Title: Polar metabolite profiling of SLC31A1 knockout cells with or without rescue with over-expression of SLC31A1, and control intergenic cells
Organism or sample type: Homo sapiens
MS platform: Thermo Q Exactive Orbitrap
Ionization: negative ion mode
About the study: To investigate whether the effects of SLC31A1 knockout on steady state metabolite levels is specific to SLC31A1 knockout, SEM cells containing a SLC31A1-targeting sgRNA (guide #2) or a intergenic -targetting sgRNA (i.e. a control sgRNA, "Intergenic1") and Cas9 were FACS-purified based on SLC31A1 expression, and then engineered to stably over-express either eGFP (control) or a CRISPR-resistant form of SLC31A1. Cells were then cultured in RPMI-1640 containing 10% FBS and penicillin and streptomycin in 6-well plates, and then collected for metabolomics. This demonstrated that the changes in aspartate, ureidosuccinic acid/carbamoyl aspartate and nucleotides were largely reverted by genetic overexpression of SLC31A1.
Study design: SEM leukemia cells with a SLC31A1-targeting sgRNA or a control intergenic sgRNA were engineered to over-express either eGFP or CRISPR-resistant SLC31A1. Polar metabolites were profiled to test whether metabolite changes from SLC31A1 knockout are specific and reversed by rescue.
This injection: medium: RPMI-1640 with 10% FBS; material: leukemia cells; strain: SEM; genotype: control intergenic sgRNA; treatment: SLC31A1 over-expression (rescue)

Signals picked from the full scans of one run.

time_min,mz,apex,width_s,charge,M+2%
12.61,198.990,1.2e7,11,1,7
12.61,194.906,7.9e6,11,-,-
12.61,199.982,7.3e6,11,1,-
12.61,155.992,6.5e6,16,-,-
12.69,94.981,3.6e7,21,-,-
12.80,153.997,1.6e8,18,1,-
12.82,197.986,1.6e8,11,-,-
12.82,106.996,2.0e7,11,1,3
12.82,123.999,1.2e7,10,-,-
12.85,194.906,6.8e6,11,-,-
12.90,394.965,6.0e7,13,1,-
12.96,94.981,3.1e7,7,-,-
13.09,521.983,8.3e6,10,1,-
13.10,116.983,4.7e7,24,1,1
13.23,94.981,3.2e7,15,-,-
13.34,94.981,3.2e7,15,-,-
13.50,347.026,7.7e6,15,1,2
13.80,140.983,1.5e7,10,1,1
13.87,320.062,8.3e7,14,1,2
13.87,240.051,5.6e6,13,-,-
13.88,302.051,3.7e7,13,1,2
13.88,419.988,5.3e6,12,1,-
13.91,94.981,3.5e7,28,-,-
14.26,94.981,3.4e7,11,-,-
14.67,94.981,3.4e7,20,-,-
14.72,272.883,1.4e7,66,-,-
14.78,149.009,6.7e6,13,1,-
14.91,94.981,3.6e7,18,-,-
15.16,94.981,3.6e7,11,-,-
15.24,410.960,3.8e7,17,1,8
15.29,173.104,1.2e7,31,-,-
15.40,94.981,3.6e7,24,-,-
15.86,94.981,3.7e7,16,-,-
16.30,94.981,3.6e7,25,-,-
16.51,94.981,3.5e7,15,-,-
16.73,94.981,3.5e7,16,-,-
17.06,94.981,3.3e7,11,-,-
17.09,394.965,5.4e7,47,1,-
17.28,94.981,3.0e7,7,-,-
17.36,94.981,3.2e7,8,-,-
17.49,94.981,3.1e7,16,-,-
17.66,272.883,1.3e7,190,1,-
17.74,94.981,2.8e7,15,-,-
17.93,194.906,2.6e7,188,-,-
17.96,94.981,2.8e7,13,-,-
18.15,94.981,2.6e7,11,-,-
18.64,94.981,2.3e7,16,-,-
18.89,94.981,2.2e7,11,-,-
19.08,94.981,2.1e7,18,1,-
19.46,100.985,6.5e6,7,-,-
19.51,162.960,1.4e7,5,-,-
19.51,122.967,7.6e6,5,-,-
19.83,80.012,1.1e7,17,-,-
19.85,665.779,1.2e7,19,1,-
19.85,632.793,1.0e7,19,1,-
19.86,685.775,1.1e7,16,1,-
19.86,96.988,6.0e6,21,-,-
